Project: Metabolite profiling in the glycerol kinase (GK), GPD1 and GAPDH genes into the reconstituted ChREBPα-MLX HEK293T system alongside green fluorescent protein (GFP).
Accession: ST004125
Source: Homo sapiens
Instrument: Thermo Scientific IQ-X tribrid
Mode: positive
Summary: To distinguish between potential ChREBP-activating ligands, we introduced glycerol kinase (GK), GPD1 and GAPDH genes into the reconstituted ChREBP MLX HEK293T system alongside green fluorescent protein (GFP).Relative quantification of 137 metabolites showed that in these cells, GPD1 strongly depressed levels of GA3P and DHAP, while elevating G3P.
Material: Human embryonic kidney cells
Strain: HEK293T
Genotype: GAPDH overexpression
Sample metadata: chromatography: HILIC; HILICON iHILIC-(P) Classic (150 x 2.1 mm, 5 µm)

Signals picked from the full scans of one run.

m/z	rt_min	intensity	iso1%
220.098	3.14	6.1e4	-
208.133	3.14	6.0e4	-
228.196	3.14	3.8e4	-
137.046	3.16	3.4e5	-
258.170	3.16	1.4e5	16
216.123	3.16	5.0e4	-
228.105	3.16	4.4e4	-
241.155	3.16	3.7e4	-
220.108	3.19	3.0e5	-
321.060	3.19	5.5e4	-
144.138	3.19	3.5e4	-
246.158	3.28	1.4e5	-
74.060	3.28	7.6e4	-
246.194	3.28	5.3e4	-
154.061	3.31	7.3e4	-
110.060	3.31	5.3e4	-
286.104	3.31	4.5e4	-
302.197	3.31	4.2e4	-
206.118	3.33	5.4e5	7
90.055	3.33	5.2e5	-
124.087	3.36	3.1e5	-
246.185	3.36	2.7e5	16
272.186	3.36	2.5e5	13
86.060	3.38	3.1e5	-
182.056	3.38	6.1e4	-
125.071	3.41	2.0e5	-
187.097	3.41	9.4e4	-
304.212	3.41	8.7e4	-
220.142	3.41	7.1e4	-
151.061	3.43	2.1e5	-
98.024	3.43	3.7e4	-
99.055	3.46	2.1e5	-
283.104	3.46	1.1e5	-
121.966	3.46	8.3e4	-
280.056	3.46	5.2e4	-
220.128	3.48	4.7e5	9
230.085	3.48	3.1e5	-
260.072	3.48	5.4e4	-
378.074	3.48	4.5e4	-
277.095	3.48	4.3e4	-
242.106	3.50	4.5e4	-
184.097	3.53	2.5e5	-
82.053	3.53	6.1e4	-
273.060	3.53	5.0e4	-
90.055	3.55	6.0e5	-
251.078	3.55	4.5e5	13
83.060	3.55	3.9e5	6
137.046	3.55	2.8e5	6
125.071	3.55	2.3e5	-
469.197	3.55	1.5e5	28
289.034	3.55	1.2e5	-
116.034	3.55	7.1e4	-
365.208	3.55	6.0e4	-
98.024	3.55	5.1e4	-
313.176	3.55	5.0e4	-
296.030	3.55	4.6e4	-
318.136	3.58	6.2e5	14
144.982	3.58	4.5e5	4
356.092	3.58	4.2e5	18
150.113	3.58	3.3e5	-
221.116	3.58	2.5e5	-
485.171	3.58	2.1e5	20
340.118	3.58	2.1e5	10
175.108	3.58	1.8e5	-
317.139	3.58	1.7e5	-
224.128	3.58	1.5e5	12
436.230	3.58	1.3e5	19
248.128	3.58	1.3e5	14
355.096	3.58	1.1e5	-
237.124	3.58	1.1e5	-
217.119	3.58	9.1e4	-
461.211	3.58	9.0e4	-
438.380	3.58	6.8e4	-
339.122	3.58	5.9e4	-
226.144	3.58	5.8e4	-
352.106	3.58	5.7e4	-
421.200	3.58	4.5e4	-
230.140	3.58	3.7e4	-
96.044	3.58	3.5e4	-
258.074	3.60	6.9e5	9
312.131	3.60	3.3e5	10
172.097	3.60	3.2e5	-
162.076	3.60	3.2e5	8
194.154	3.60	1.4e5	-
155.082	3.60	1.3e5	-
212.165	3.60	1.1e5	20
400.245	3.60	9.3e4	-
343.198	3.60	9.0e4	-
310.202	3.60	8.2e4	-
264.144	3.60	8.1e4	-
238.108	3.60	6.1e4	-
180.088	3.60	5.4e4	-
468.200	3.60	5.3e4	-
484.175	3.60	5.0e4	-
383.218	3.60	4.3e4	-
291.254	3.60	4.1e4	-
280.097	3.60	4.0e4	-
540.447	3.60	3.8e4	-
192.087	3.60	3.7e4	-
452.395	3.60	3.5e4	-
